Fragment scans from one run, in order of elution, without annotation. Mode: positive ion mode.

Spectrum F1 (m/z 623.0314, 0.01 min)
[540.007, 100] / [623.032, 90] / [477.990, 38] / [558.017, 32] / [475.995, 23] / [393.970, 22] / [455.987, 22] / [415.976, 13] /
[413.980, 13] / [331.953, 12] / [541.006, 10] / [351.959, 10] / [457.980, 7] / [289.941, 6] / [269.939, 6] / [353.956, 5] /
[494.003, 5] / [559.021, 5] / [478.985, 5] / [291.942, 5] / [290.929, 4] / [329.956, 4] / [333.947, 4] / [311.948, 4] /
[373.961, 4] / [395.966, 4] / [287.952, 3] / [371.964, 3]

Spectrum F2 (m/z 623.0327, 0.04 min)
[540.005, 100] / [623.031, 87] / [477.989, 40] / [558.017, 33] / [475.995, 26] / [393.971, 25] / [455.987, 21] / [415.971, 14] /
[413.975, 14] / [541.006, 14] / [331.954, 12] / [351.959, 10] / [457.984, 8] / [289.944, 6] / [478.983, 6] / [353.955, 6] /
[329.958, 5] / [269.934, 5] / [559.016, 5] / [204.976, 5] / [287.945, 5] / [373.963, 5] / [291.936, 4] / [290.926, 4] /
[125.991, 4] / [333.949, 4] / [411.982, 4] / [395.968, 4]

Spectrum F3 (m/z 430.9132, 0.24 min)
[221.018, 100] / [158.963, 63] / [280.092, 60] / [296.064, 47] / [236.991, 37] / [104.105, 27] / [226.945, 20] / [228.970, 11] /
[198.976, 10] / [220.960, 9] / [212.990, 9] / [222.021, 6] / [169.989, 6] / [297.051, 6] / [98.921, 6] / [174.930, 5] /
[96.923, 5] / [281.061, 5] / [229.971, 4] / [303.046, 4] / [158.916, 4] / [297.079, 4] / [238.003, 4] / [228.031, 4] /
[303.023, 4] / [112.896, 4] / [106.945, 4] / [105.107, 3]

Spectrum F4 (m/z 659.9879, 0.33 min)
[280.089, 100] / [221.018, 49] / [104.107, 37] / [296.068, 33] / [281.095, 23] / [358.003, 9] / [296.013, 9] / [258.112, 8] /
[303.051, 8] / [245.016, 7] / [242.006, 7] / [135.007, 7] / [222.018, 7] / [244.990, 7] / [236.995, 7] / [295.929, 7] /
[164.935, 7] / [267.051, 6] / [387.088, 6] / [340.033, 6] / [236.969, 6] / [228.972, 6] / [385.086, 6] / [439.097, 6] /
[460.084, 6] / [424.057, 5] / [641.047, 5] / [475.006, 5]

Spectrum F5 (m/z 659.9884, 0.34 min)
[280.088, 100] / [221.021, 66] / [245.020, 15] / [258.103, 14] / [267.038, 13] / [282.102, 11] / [296.064, 11] / [281.096, 10] /
[198.972, 9] / [304.054, 9] / [213.947, 8] / [268.997, 8] / [236.990, 8] / [463.038, 7] / [277.160, 7] / [258.078, 7] /
[422.962, 7] / [355.968, 7] / [514.914, 7] / [444.025, 7] / [100.094, 7] / [254.031, 7] / [289.931, 6] / [620.276, 6] /
[236.116, 6] / [309.087, 6] / [134.031, 6] / [307.057, 6]

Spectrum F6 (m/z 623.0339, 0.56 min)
[540.006, 100] / [623.031, 76] / [477.988, 36] / [558.018, 29] / [393.972, 25] / [475.998, 24] / [455.987, 21] / [413.973, 14] /
[415.971, 14] / [331.956, 11] / [541.008, 9] / [289.943, 8] / [351.962, 8] / [457.983, 6] / [395.969, 5] / [269.934, 5] /
[478.980, 5] / [353.947, 5] / [411.978, 5] / [125.992, 5] / [291.944, 4] / [280.091, 4] / [331.916, 4] / [329.957, 4] /
[373.953, 4] / [287.949, 4] / [333.945, 4] / [204.977, 4]

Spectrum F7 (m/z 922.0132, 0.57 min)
[922.017, 100] / [280.093, 16] / [296.066, 7] / [221.024, 3] / [282.058, 3] / [252.075, 3] / [290.134, 2] / [677.959, 2] /
[646.270, 2] / [895.677, 2] / [258.103, 2] / [281.098, 2] / [259.111, 2] / [435.026, 2] / [549.144, 2] / [790.022, 2]

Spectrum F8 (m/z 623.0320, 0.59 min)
[540.006, 100] / [623.032, 93] / [558.017, 42] / [477.988, 40] / [475.993, 29] / [393.972, 26] / [455.984, 19] / [413.975, 16] /
[415.973, 16] / [541.006, 14] / [331.953, 13] / [289.940, 9] / [351.956, 9] / [373.966, 7] / [457.991, 7] / [395.969, 6] /
[333.958, 6] / [559.020, 6] / [478.987, 5] / [349.963, 5] / [353.951, 5] / [371.966, 5] / [287.950, 5] / [269.938, 5] /
[290.931, 4] / [204.974, 4] / [280.094, 4] / [125.996, 4]

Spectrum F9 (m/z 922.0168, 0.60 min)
[922.013, 100] / [280.094, 11] / [221.029, 4] / [104.103, 4] / [296.055, 4] / [296.084, 4] / [677.998, 3] / [307.056, 3] /
[271.086, 2] / [258.081, 2] / [635.975, 2] / [789.873, 2] / [175.129, 2] / [198.086, 2] / [565.948, 2]

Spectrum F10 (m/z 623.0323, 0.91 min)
[540.008, 100] / [623.031, 92] / [477.990, 41] / [558.015, 33] / [475.994, 32] / [393.970, 27] / [455.988, 24] / [413.978, 17] /
[415.973, 15] / [331.955, 13] / [541.004, 12] / [351.956, 10] / [289.942, 7] / [353.955, 7] / [457.974, 6] / [333.948, 6] /
[269.939, 5] / [559.022, 5] / [478.988, 5] / [291.937, 5] / [290.928, 5] / [309.952, 5] / [373.965, 4] / [245.935, 4] /
[395.966, 4] / [287.947, 4] / [311.949, 4] / [391.970, 4]

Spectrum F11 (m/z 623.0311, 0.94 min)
[540.006, 100] / [623.031, 94] / [477.988, 47] / [558.016, 35] / [393.971, 27] / [455.987, 25] / [475.992, 23] / [413.973, 19] /
[415.973, 17] / [541.014, 15] / [331.953, 14] / [351.959, 13] / [289.943, 8] / [457.979, 7] / [395.968, 6] / [269.935, 6] /
[287.946, 6] / [353.954, 6] / [290.927, 5] / [559.024, 5] / [291.939, 5] / [373.964, 5] / [352.948, 4] / [478.970, 4] /
[333.951, 4] / [329.957, 4] / [125.993, 4] / [354.940, 4]

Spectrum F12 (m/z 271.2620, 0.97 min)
[211.143, 100] / [183.151, 63] / [212.152, 22] / [225.175, 16] / [253.162, 16] / [138.124, 13] / [147.100, 9] / [141.103, 9] /
[113.105, 9] / [139.094, 8] / [212.126, 7] / [156.083, 7] / [167.128, 7] / [103.053, 7] / [184.081, 6] / [103.078, 6] /
[235.099, 6] / [126.072, 6] / [221.034, 6] / [145.039, 6] / [124.058, 6] / [211.066, 6] / [240.149, 6] / [110.061, 5] /
[227.182, 5] / [167.070, 5] / [180.082, 5] / [190.982, 5]

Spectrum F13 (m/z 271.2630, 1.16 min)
[211.146, 100] / [183.150, 73] / [98.060, 14] / [184.149, 13] / [212.145, 11] / [141.101, 10] / [253.166, 9] / [166.128, 8] /
[271.264, 8] / [138.089, 6] / [103.053, 5] / [127.087, 5] / [138.125, 5] / [155.090, 5] / [117.091, 5] / [182.161, 5] /
[100.072, 5] / [108.078, 5] / [127.033, 5] / [103.082, 4] / [112.087, 4] / [176.145, 4] / [182.015, 4] / [114.064, 4] /
[136.929, 4] / [108.008, 4] / [126.098, 4] / [136.069, 4]

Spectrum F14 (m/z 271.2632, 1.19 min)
[211.144, 100] / [183.148, 62] / [212.144, 20] / [138.127, 16] / [98.060, 15] / [166.122, 15] / [184.152, 13] / [141.107, 8] /
[176.019, 8] / [110.060, 7] / [166.093, 7] / [253.154, 6] / [103.074, 6] / [190.973, 5] / [254.173, 5] / [110.094, 4] /
[127.086, 4] / [133.149, 4] / [195.093, 4]

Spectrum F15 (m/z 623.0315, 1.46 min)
[540.005, 100] / [623.030, 91] / [477.989, 42] / [558.017, 34] / [393.970, 32] / [475.991, 24] / [455.985, 19] / [413.978, 18] /
[415.973, 17] / [541.008, 14] / [331.954, 14] / [351.960, 11] / [457.985, 9] / [289.943, 7] / [373.959, 6] / [478.988, 6] /
[291.939, 6] / [329.957, 5] / [287.952, 5] / [353.953, 5] / [559.018, 5] / [352.948, 5] / [309.951, 4] / [311.948, 4] /
[125.992, 4] / [333.954, 4] / [395.965, 4] / [248.981, 4]

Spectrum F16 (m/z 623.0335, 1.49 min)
[540.005, 100] / [623.033, 99] / [477.989, 41] / [558.018, 33] / [475.992, 25] / [393.971, 23] / [455.987, 21] / [415.975, 17] /
[413.977, 15] / [541.009, 12] / [331.953, 11] / [289.943, 8] / [351.957, 8] / [457.992, 6] / [373.967, 5] / [269.936, 5] /
[291.943, 5] / [333.945, 5] / [329.957, 4] / [287.951, 4] / [353.954, 4] / [395.967, 4] / [248.982, 4] / [559.020, 4] /
[478.988, 4] / [245.935, 4] / [352.945, 4] / [309.952, 4]

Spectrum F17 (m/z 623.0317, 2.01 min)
[540.006, 100] / [623.032, 92] / [477.991, 42] / [558.014, 30] / [393.972, 29] / [475.994, 25] / [455.988, 22] / [415.973, 16] /
[541.009, 14] / [413.977, 14] / [331.951, 13] / [351.961, 8] / [289.942, 7] / [125.992, 6] / [457.978, 6] / [333.949, 5] /
[287.947, 5] / [395.967, 5] / [269.935, 5] / [329.956, 5] / [559.017, 5] / [352.943, 5] / [290.926, 5] / [311.948, 4] /
[353.950, 4] / [291.942, 4] / [416.947, 4] / [292.929, 4]

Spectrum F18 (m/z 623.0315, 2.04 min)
[540.006, 100] / [623.031, 84] / [477.987, 41] / [558.018, 36] / [475.993, 24] / [393.970, 19] / [455.986, 19] / [331.954, 13] /
[415.974, 13] / [413.979, 12] / [541.009, 11] / [289.944, 9] / [351.958, 9] / [353.953, 6] / [457.984, 6] / [478.986, 6] /
[395.966, 5] / [373.966, 5] / [290.928, 4] / [125.992, 4] / [291.932, 4] / [269.934, 4] / [287.948, 4] / [204.976, 4] /
[391.978, 4] / [292.924, 4] / [333.945, 4] / [559.017, 3]

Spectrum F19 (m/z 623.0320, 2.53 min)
[540.006, 100] / [623.033, 79] / [477.990, 40] / [558.018, 32] / [475.991, 21] / [393.972, 20] / [455.982, 15] / [415.970, 14] /
[413.973, 13] / [541.007, 11] / [331.952, 10] / [351.959, 9] / [457.980, 6] / [395.968, 6] / [289.946, 6] / [290.924, 6] /
[353.953, 5] / [291.939, 5] / [269.940, 5] / [559.020, 5] / [287.948, 4] / [478.983, 4] / [349.959, 4] / [204.972, 4] /
[329.962, 4] / [125.992, 4] / [292.927, 4] / [309.951, 4]

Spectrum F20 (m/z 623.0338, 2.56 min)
[540.006, 100] / [623.033, 94] / [477.991, 39] / [558.016, 31] / [475.994, 22] / [393.969, 21] / [455.986, 19] / [415.974, 18] /
[413.975, 14] / [541.009, 10] / [351.961, 10] / [331.954, 10] / [333.947, 7] / [289.943, 7] / [269.936, 6] / [457.984, 6] /
[559.023, 5] / [329.961, 5] / [478.994, 5] / [373.963, 4] / [287.944, 4] / [395.961, 4] / [311.944, 4] / [290.928, 4] /
[291.937, 4] / [353.954, 4] / [332.935, 3] / [456.992, 3]

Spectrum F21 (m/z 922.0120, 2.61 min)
[922.018, 100] / [301.066, 11] / [789.978, 4] / [302.069, 2] / [226.130, 2] / [677.879, 2] / [677.946, 2] / [565.964, 1] /
[788.233, 1] / [826.173, 1] / [178.064, 1] / [468.238, 1] / [202.097, 1] / [257.093, 1] / [500.210, 1] / [862.298, 1] /
[302.116, 1] / [326.130, 1] / [919.337, 1] / [516.169, 1] / [337.118, 1] / [717.164, 1]

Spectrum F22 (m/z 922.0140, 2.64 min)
[922.015, 100] / [301.071, 12] / [279.083, 2] / [677.987, 2] / [789.993, 2] / [302.091, 2] / [246.191, 2] / [113.056, 2] /
[805.668, 1] / [677.884, 1] / [148.084, 1] / [678.949, 1] / [223.015, 1] / [303.081, 1] / [501.190, 1] / [412.116, 1]

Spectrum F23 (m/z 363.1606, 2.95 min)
[259.105, 100] / [217.096, 72] / [257.131, 38] / [303.109, 28] / [300.131, 28] / [303.132, 28] / [231.111, 21] / [189.099, 21] /
[285.118, 19] / [260.123, 18] / [215.101, 16] / [243.104, 14] / [283.105, 13] / [164.066, 12] / [182.133, 12] / [337.200, 12] /
[231.080, 11] / [258.132, 11] / [270.111, 9] / [225.067, 9] / [203.114, 9] / [189.070, 9] / [218.105, 8] / [353.152, 8] /
[263.076, 8] / [281.129, 8] / [227.085, 8] / [188.110, 8]

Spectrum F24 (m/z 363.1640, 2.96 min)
[259.107, 100] / [217.095, 88] / [257.132, 51] / [303.128, 48] / [231.111, 38] / [189.104, 33] / [120.080, 18] / [260.110, 18] /
[172.078, 17] / [300.135, 16] / [242.106, 16] / [228.086, 16] / [226.090, 15] / [300.119, 14] / [244.121, 13] / [259.019, 10] /
[200.068, 10] / [182.125, 10] / [277.117, 10] / [193.033, 10] / [227.094, 10] / [190.106, 10] / [183.076, 10] / [243.115, 10] /
[249.076, 10] / [263.026, 10] / [300.077, 10] / [184.076, 9]

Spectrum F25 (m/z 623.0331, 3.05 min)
[540.005, 100] / [623.032, 84] / [477.988, 40] / [558.018, 33] / [393.969, 25] / [455.988, 25] / [475.991, 22] / [415.971, 16] /
[331.953, 15] / [541.010, 15] / [413.975, 15] / [289.941, 8] / [457.981, 8] / [351.958, 6] / [353.952, 6] / [290.927, 6] /
[291.938, 5] / [373.962, 5] / [125.990, 5] / [395.962, 5] / [478.985, 5] / [329.958, 5] / [287.941, 4] / [333.950, 4] /
[352.945, 4] / [292.930, 3] / [559.022, 3] / [416.954, 3]

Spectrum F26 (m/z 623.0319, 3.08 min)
[540.007, 100] / [623.033, 92] / [477.988, 34] / [558.019, 33] / [393.969, 22] / [475.991, 21] / [455.984, 20] / [415.972, 17] /
[541.008, 13] / [413.976, 13] / [331.954, 13] / [351.959, 8] / [457.982, 7] / [289.940, 6] / [291.940, 5] / [290.927, 5] /
[559.022, 4] / [329.960, 4] / [287.945, 4] / [478.987, 4] / [416.956, 4] / [125.992, 4] / [352.940, 4] / [349.961, 3] /
[269.940, 3]

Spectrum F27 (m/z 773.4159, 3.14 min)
[382.209, 100] / [400.218, 50] / [242.149, 42] / [143.081, 37] / [499.286, 32] / [258.148, 27] / [329.176, 20] / [325.189, 20] /
[357.213, 18] / [204.101, 17] / [240.137, 14] / [383.206, 13] / [532.269, 12] / [444.212, 12] / [115.090, 12] / [343.184, 12] /
[275.126, 11] / [500.290, 10] / [258.107, 9] / [243.158, 9] / [428.262, 9] / [186.085, 9] / [242.118, 9] / [515.257, 9] /
[201.123, 8] / [631.343, 8] / [426.196, 8] / [212.105, 7]

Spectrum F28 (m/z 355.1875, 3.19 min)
[180.066, 100] / [198.076, 21] / [138.054, 20] / [152.069, 16] / [130.087, 13] / [271.112, 11] / [113.063, 8] / [152.108, 8] /
[230.092, 7] / [169.069, 7] / [138.000, 7] / [171.102, 7] / [175.116, 7] / [260.103, 7] / [311.120, 7] / [327.180, 7] /
[164.064, 7] / [126.096, 6] / [310.160, 6] / [307.110, 6] / [191.053, 6] / [213.107, 6] / [148.090, 6] / [213.081, 6] /
[120.070, 6] / [110.077, 6] / [240.136, 6] / [289.130, 6]

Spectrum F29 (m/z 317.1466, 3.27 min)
[126.022, 100] / [108.011, 18] / [128.019, 11] / [171.119, 10] / [155.084, 10] / [175.084, 10] / [105.037, 10] / [95.091, 9] /
[117.069, 9] / [127.026, 9] / [131.083, 9] / [116.071, 9] / [145.104, 8] / [223.152, 8] / [308.244, 8] / [169.090, 8] /
[245.221, 8] / [241.109, 8] / [237.164, 8] / [175.113, 7] / [207.127, 7] / [251.170, 7] / [252.174, 7] / [120.081, 7] /
[166.059, 7] / [147.116, 7] / [145.093, 7] / [238.064, 6]

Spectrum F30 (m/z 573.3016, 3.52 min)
[570.237, 100] / [571.248, 45] / [412.256, 33] / [430.271, 29] / [537.288, 28] / [570.190, 23] / [184.073, 23] / [126.022, 21] /
[335.226, 21] / [552.225, 21] / [555.299, 16] / [519.267, 16] / [114.068, 16] / [225.162, 15] / [333.220, 15] / [260.101, 13] /
[458.233, 12] / [211.137, 12] / [334.220, 12] / [129.109, 12] / [183.151, 12] / [147.115, 12] / [448.285, 12] / [556.307, 12] /
[395.215, 12] / [413.291, 11] / [412.210, 11] / [211.114, 11]

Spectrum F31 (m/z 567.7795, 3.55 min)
[391.247, 100] / [565.303, 78] / [547.307, 75] / [172.067, 65] / [243.109, 59] / [215.114, 53] / [389.233, 36] / [226.116, 33] /
[115.045, 32] / [175.119, 29] / [173.076, 28] / [517.289, 28] / [565.254, 26] / [488.282, 24] / [550.230, 23] / [201.089, 23] /
[371.254, 22] / [211.103, 22] / [244.129, 22] / [120.086, 21] / [548.278, 21] / [258.107, 21] / [272.128, 21] / [353.255, 20] /
[116.069, 20] / [488.242, 18] / [200.102, 18] / [392.215, 18]

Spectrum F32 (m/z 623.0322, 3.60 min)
[540.005, 100] / [623.034, 93] / [477.989, 41] / [558.016, 36] / [475.996, 22] / [393.970, 20] / [455.989, 20] / [415.973, 16] /
[413.978, 15] / [331.953, 13] / [541.011, 13] / [351.958, 8] / [289.944, 8] / [457.986, 6] / [287.951, 6] / [333.949, 6] /
[352.942, 5] / [329.960, 5] / [478.982, 5] / [373.963, 5] / [371.972, 5] / [269.938, 4] / [114.067, 4] / [125.992, 4] /
[290.932, 4] / [353.953, 4] / [291.941, 4] / [311.948, 4]

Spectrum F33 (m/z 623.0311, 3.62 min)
[540.007, 100] / [623.033, 90] / [477.989, 37] / [558.017, 35] / [475.991, 22] / [455.987, 21] / [393.968, 18] / [331.953, 14] /
[413.978, 13] / [415.973, 13] / [541.004, 11] / [457.987, 8] / [351.954, 7] / [559.019, 6] / [291.934, 6] / [125.989, 6] /
[289.941, 5] / [411.185, 5] / [353.959, 5] / [395.968, 5] / [478.982, 5] / [333.949, 5] / [391.973, 5] / [416.966, 5] /
[287.947, 4] / [539.884, 4] / [414.978, 4] / [290.931, 4]

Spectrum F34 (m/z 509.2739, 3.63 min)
[297.220, 100] / [279.209, 55] / [215.141, 41] / [255.213, 34] / [159.117, 31] / [189.131, 29] / [182.124, 29] / [315.231, 27] /
[171.113, 23] / [147.114, 21] / [141.019, 20] / [169.105, 19] / [208.059, 19] / [414.339, 19] / [173.132, 18] / [269.220, 17] /
[175.116, 17] / [336.257, 17] / [239.180, 16] / [145.104, 16] / [267.204, 16] / [197.132, 16] / [199.149, 16] / [157.103, 16] /
[432.343, 15] / [185.135, 15] / [351.225, 15] / [120.081, 14]

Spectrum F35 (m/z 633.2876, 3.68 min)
[444.254, 100] / [472.251, 69] / [597.265, 62] / [426.245, 49] / [490.265, 46] / [445.259, 36] / [454.244, 29] / [473.257, 24] /
[615.287, 22] / [598.267, 21] / [329.148, 20] / [460.238, 18] / [120.083, 18] / [427.247, 15] / [551.268, 15] / [508.238, 14] /
[456.251, 14] / [630.384, 11] / [491.250, 11] / [335.234, 11] / [245.168, 10] / [598.220, 10] / [457.258, 10] / [328.203, 9] /
[95.084, 9] / [129.105, 9] / [147.064, 9] / [336.247, 8]

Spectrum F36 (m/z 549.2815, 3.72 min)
[355.235, 100] / [373.246, 86] / [255.207, 48] / [351.231, 44] / [126.023, 41] / [374.251, 33] / [356.234, 26] / [161.134, 25] /
[256.217, 24] / [120.081, 22] / [267.211, 21] / [273.158, 21] / [147.119, 19] / [121.100, 18] / [333.225, 17] / [171.116, 17] /
[149.135, 17] / [281.229, 17] / [184.076, 17] / [458.243, 16] / [253.198, 16] / [476.224, 16] / [225.163, 16] / [135.120, 16] /
[107.084, 16] / [448.254, 15] / [460.242, 15] / [208.065, 15]

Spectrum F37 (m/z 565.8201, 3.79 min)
[371.224, 100] / [527.278, 62] / [147.113, 61] / [120.082, 28] / [126.020, 26] / [253.190, 24] / [294.177, 23] / [372.236, 21] /
[129.101, 20] / [523.192, 20] / [184.076, 19] / [353.231, 19] / [234.133, 19] / [464.284, 19] / [389.236, 19] / [197.129, 18] /
[389.203, 18] / [130.083, 17] / [391.238, 17] / [295.181, 16] / [564.276, 16] / [207.104, 15] / [285.130, 15] / [337.256, 15] /
[227.182, 15] / [384.267, 14] / [121.086, 13] / [409.230, 13]

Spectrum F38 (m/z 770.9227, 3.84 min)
[496.272, 100] / [478.261, 53] / [514.282, 48] / [497.275, 29] / [460.251, 26] / [335.236, 18] / [479.264, 16] / [515.286, 14] /
[498.272, 9] / [461.254, 8] / [353.246, 6] / [480.263, 5] / [336.239, 5] / [516.283, 5] / [462.255, 3] / [371.256, 3] /
[378.172, 2] / [354.251, 2] / [317.225, 2]

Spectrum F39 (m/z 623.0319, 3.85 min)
[540.006, 100] / [623.031, 95] / [477.989, 40] / [558.016, 34] / [475.993, 23] / [455.989, 22] / [393.969, 21] / [415.970, 15] /
[413.978, 15] / [541.011, 12] / [331.953, 11] / [351.959, 10] / [289.943, 7] / [457.983, 5] / [333.950, 5] / [287.948, 5] /
[478.983, 5] / [559.023, 4] / [329.958, 4] / [290.924, 4] / [125.992, 4] / [353.951, 4] / [395.966, 4] / [391.975, 4] /
[373.965, 4] / [269.936, 4]

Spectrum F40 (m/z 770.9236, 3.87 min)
[462.265, 100] / [480.276, 45] / [498.286, 29] / [496.271, 28] / [463.269, 26] / [478.261, 20] / [514.282, 16] / [337.251, 16] /
[460.251, 11] / [516.295, 11] / [481.281, 10] / [497.276, 8] / [499.288, 7] / [464.267, 7] / [479.264, 6] / [335.236, 6] /
[515.285, 4] / [338.256, 3] / [482.280, 3] / [461.253, 3] / [319.240, 3] / [353.248, 3] / [517.303, 2]

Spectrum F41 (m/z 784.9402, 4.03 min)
[538.280, 100] / [462.266, 82] / [480.276, 33] / [539.285, 28] / [463.271, 25] / [520.268, 23] / [498.283, 20] / [337.251, 14] /
[540.280, 12] / [481.278, 11] / [413.268, 9] / [464.264, 8] / [184.074, 8] / [516.299, 8] / [338.254, 7] / [499.287, 6] /
[502.257, 5] / [521.274, 5] / [395.254, 4] / [503.266, 4] / [319.241, 4] / [484.245, 3] / [482.277, 3] / [522.267, 2] /
[517.306, 2]

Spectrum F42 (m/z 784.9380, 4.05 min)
[538.281, 100] / [462.266, 95] / [480.277, 39] / [539.278, 29] / [463.270, 26] / [520.272, 25] / [498.288, 23] / [337.251, 19] /
[481.279, 14] / [413.265, 10] / [502.263, 10] / [184.075, 10] / [464.266, 9] / [540.280, 9] / [499.290, 7] / [516.293, 7] /
[484.249, 7] / [521.273, 7] / [414.271, 5] / [338.255, 4] / [395.251, 4] / [503.269, 4] / [319.237, 3] / [482.281, 3] /
[126.024, 3] / [503.239, 3] / [517.312, 2] / [396.258, 2]

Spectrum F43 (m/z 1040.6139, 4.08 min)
[498.287, 100] / [538.281, 93] / [480.277, 89] / [462.266, 84] / [1031.597, 81] / [516.301, 67] / [1032.595, 46] / [463.272, 31] /
[499.292, 29] / [481.280, 29] / [539.285, 28] / [1033.596, 21] / [517.303, 18] / [464.266, 12] / [482.283, 10] / [518.300, 10] /
[500.290, 10] / [533.330, 9] / [1034.610, 7] / [540.283, 7] / [465.269, 6] / [520.276, 6] / [337.251, 6] / [483.281, 5] /
[1033.491, 4] / [501.292, 4] / [1013.576, 4] / [1014.603, 4]

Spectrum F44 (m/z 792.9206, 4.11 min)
[462.266, 100] / [463.269, 37] / [480.277, 31] / [337.250, 22] / [538.284, 18] / [498.288, 15] / [481.280, 12] / [500.216, 12] /
[516.301, 7] / [464.265, 7] / [499.289, 6] / [518.219, 5] / [338.251, 5] / [539.286, 4] / [554.236, 4] / [126.022, 4] /
[319.230, 3] / [560.262, 3] / [463.169, 3] / [482.281, 3] / [227.146, 3] / [501.214, 3] / [520.252, 3] / [465.264, 2] /
[464.196, 2] / [208.063, 2] / [536.215, 2] / [519.234, 2]

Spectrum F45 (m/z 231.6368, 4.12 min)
[126.022, 100] / [145.103, 28] / [108.010, 21] / [213.165, 20] / [147.115, 20] / [199.151, 18] / [157.108, 14] / [197.127, 13] /
[201.163, 13] / [159.121, 12] / [143.089, 12] / [211.149, 12] / [185.131, 11] / [119.089, 10] / [171.112, 10] / [173.141, 8] /
[227.183, 8] / [146.105, 8] / [105.069, 8] / [141.072, 8] / [155.089, 7] / [225.165, 7] / [109.094, 7] / [195.118, 7] /
[135.118, 6] / [175.136, 6] / [128.021, 6] / [133.105, 6]

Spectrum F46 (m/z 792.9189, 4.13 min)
[462.266, 100] / [463.272, 29] / [480.274, 27] / [337.250, 17] / [498.284, 14] / [538.281, 13] / [500.217, 12] / [481.284, 10] /
[464.263, 8] / [516.300, 7] / [499.279, 5] / [554.250, 5] / [518.224, 5] / [338.256, 4] / [501.220, 4] / [319.241, 4] /
[520.268, 4] / [482.278, 3] / [126.024, 3] / [463.186, 2] / [539.284, 2] / [517.309, 2] / [227.144, 2] / [502.220, 2] /
[502.250, 2] / [463.150, 2]

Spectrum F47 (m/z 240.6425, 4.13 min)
[126.022, 100] / [199.147, 26] / [159.115, 23] / [145.101, 23] / [157.103, 20] / [209.133, 19] / [237.166, 18] / [211.146, 17] /
[173.132, 16] / [105.072, 13] / [185.132, 13] / [195.118, 13] / [213.158, 12] / [108.012, 11] / [183.113, 11] / [227.183, 11] /
[212.153, 11] / [143.083, 10] / [197.136, 10] / [225.166, 9] / [226.166, 9] / [128.020, 9] / [181.099, 8] / [147.117, 7] /
[161.132, 7] / [119.083, 7] / [131.088, 7] / [210.140, 7]

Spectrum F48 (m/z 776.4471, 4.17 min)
[462.266, 100] / [480.277, 45] / [463.269, 31] / [498.287, 27] / [337.251, 17] / [481.280, 13] / [516.297, 10] / [464.267, 10] /
[499.290, 9] / [482.279, 4] / [338.254, 4] / [500.289, 3] / [319.241, 3] / [517.302, 3] / [465.268, 2]

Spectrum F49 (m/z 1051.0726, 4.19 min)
[462.267, 100] / [480.278, 90] / [498.286, 90] / [538.279, 75] / [516.299, 61] / [1031.595, 47] / [499.291, 39] / [463.275, 30] /
[517.306, 26] / [1032.602, 25] / [539.288, 25] / [481.275, 23] / [1033.598, 16] / [533.329, 15] / [464.267, 11] / [337.248, 10] /
[1033.522, 9] / [482.278, 9] / [518.297, 9] / [500.286, 8] / [520.268, 7] / [462.182, 7] / [1034.521, 6] / [1035.523, 6] /
[534.335, 5] / [560.262, 4] / [1015.517, 4] / [540.273, 4]

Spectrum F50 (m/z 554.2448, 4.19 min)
[554.244, 100] / [536.230, 14] / [184.071, 7] / [537.240, 4] / [518.227, 3] / [518.204, 3] / [538.237, 2] / [377.248, 2] /
[500.193, 2] / [213.153, 1] / [283.201, 1] / [516.189, 1] / [536.121, 1] / [411.224, 1] / [183.110, 1] / [195.118, 1] /
[173.138, 1] / [208.068, 1] / [536.329, 1] / [104.104, 1] / [147.121, 1] / [302.215, 1] / [334.135, 1] / [299.252, 1] /
[480.254, 1] / [418.257, 1] / [281.145, 1] / [326.211, 1]

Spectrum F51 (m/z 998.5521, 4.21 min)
[462.266, 100] / [480.276, 33] / [463.270, 30] / [337.252, 21] / [498.286, 16] / [481.280, 9] / [464.268, 8] / [338.256, 5] /
[499.286, 4] / [516.296, 4] / [319.243, 3] / [482.275, 3] / [227.141, 2] / [465.269, 2]

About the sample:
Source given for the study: animalia
Mass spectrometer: maXis
Preparation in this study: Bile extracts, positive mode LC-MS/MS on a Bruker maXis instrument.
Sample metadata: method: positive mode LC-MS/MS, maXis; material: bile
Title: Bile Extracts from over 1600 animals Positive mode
